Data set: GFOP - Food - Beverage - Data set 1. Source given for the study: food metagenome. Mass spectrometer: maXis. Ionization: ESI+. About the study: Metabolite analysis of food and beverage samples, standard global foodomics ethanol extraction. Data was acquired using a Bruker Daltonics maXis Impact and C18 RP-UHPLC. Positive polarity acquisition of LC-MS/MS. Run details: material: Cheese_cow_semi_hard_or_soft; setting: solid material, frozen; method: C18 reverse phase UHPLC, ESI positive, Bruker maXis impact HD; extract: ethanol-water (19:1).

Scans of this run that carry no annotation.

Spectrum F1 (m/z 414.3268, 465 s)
m/z 89.060 | abundance 20
m/z 93.072 | abundance 10
m/z 121.066 | abundance 100
m/z 122.073 | abundance 8
m/z 133.087 | abundance 13
m/z 135.080 | abundance 7
m/z 147.082 | abundance 14
m/z 165.093 | abundance 25
m/z 166.098 | abundance 5
m/z 177.113 | abundance 5
m/z 209.120 | abundance 10
m/z 227.131 | abundance 5
m/z 247.210 | abundance 22
m/z 248.210 | abundance 8
m/z 271.157 | abundance 43
m/z 272.159 | abundance 5
m/z 291.236 | abundance 8
m/z 293.142 | abundance 9

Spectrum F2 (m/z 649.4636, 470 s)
m/z 121.066 | abundance 5
m/z 133.087 | abundance 11
m/z 134.089 | abundance 2
m/z 165.090 | abundance 4
m/z 177.115 | abundance 5
m/z 261.223 | abundance 9
m/z 305.253 | abundance 8
m/z 306.259 | abundance 3
m/z 375.255 | abundance 3
m/z 491.302 | abundance 2
m/z 631.456 | abundance 3
m/z 632.454 | abundance 4
m/z 649.458 | abundance 100

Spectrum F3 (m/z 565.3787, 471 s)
m/z 310.312 | abundance 1
m/z 425.219 | abundance 1
m/z 465.248 | abundance 1
m/z 561.408 | abundance 1
m/z 562.412 | abundance 12
m/z 563.411 | abundance 2
m/z 565.378 | abundance 100

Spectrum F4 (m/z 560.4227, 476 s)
m/z 85.104 | abundance 11
m/z 89.062 | abundance 26
m/z 121.064 | abundance 40
m/z 133.087 | abundance 54
m/z 147.081 | abundance 9
m/z 165.093 | abundance 30
m/z 166.097 | abundance 10
m/z 177.114 | abundance 30
m/z 209.120 | abundance 19
m/z 261.225 | abundance 100
m/z 262.229 | abundance 19
m/z 305.252 | abundance 65
m/z 306.246 | abundance 10
m/z 349.278 | abundance 11
m/z 403.240 | abundance 36
m/z 404.236 | abundance 9
m/z 543.395 | abundance 17
m/z 560.423 | abundance 12

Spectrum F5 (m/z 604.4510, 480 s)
m/z 89.059 | abundance 18
m/z 121.066 | abundance 27
m/z 133.087 | abundance 46
m/z 134.093 | abundance 14
m/z 147.081 | abundance 13
m/z 163.115 | abundance 15
m/z 177.120 | abundance 22
m/z 184.075 | abundance 22
m/z 261.225 | abundance 52
m/z 305.250 | abundance 100
m/z 306.261 | abundance 13
m/z 447.269 | abundance 19
m/z 587.420 | abundance 24
m/z 604.445 | abundance 13

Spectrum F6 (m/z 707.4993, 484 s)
m/z 292.241 | abundance 3
m/z 707.498 | abundance 100

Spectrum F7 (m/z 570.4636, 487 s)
m/z 89.060 | abundance 20
m/z 133.088 | abundance 100
m/z 177.114 | abundance 46
m/z 327.206 | abundance 10
m/z 371.234 | abundance 52
m/z 372.234 | abundance 14

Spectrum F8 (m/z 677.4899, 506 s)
m/z 677.381 | abundance 4
m/z 677.491 | abundance 100

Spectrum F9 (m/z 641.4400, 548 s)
m/z 639.418 | abundance 9
m/z 641.442 | abundance 100

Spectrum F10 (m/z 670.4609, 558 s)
m/z 622.041 | abundance 5
m/z 667.417 | abundance 7
m/z 670.463 | abundance 100

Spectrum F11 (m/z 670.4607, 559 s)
m/z 563.374 | abundance 5
m/z 622.046 | abundance 5
m/z 667.400 | abundance 7
m/z 670.462 | abundance 100

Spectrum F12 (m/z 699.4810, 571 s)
m/z 447.295 | abundance 5
m/z 699.484 | abundance 100
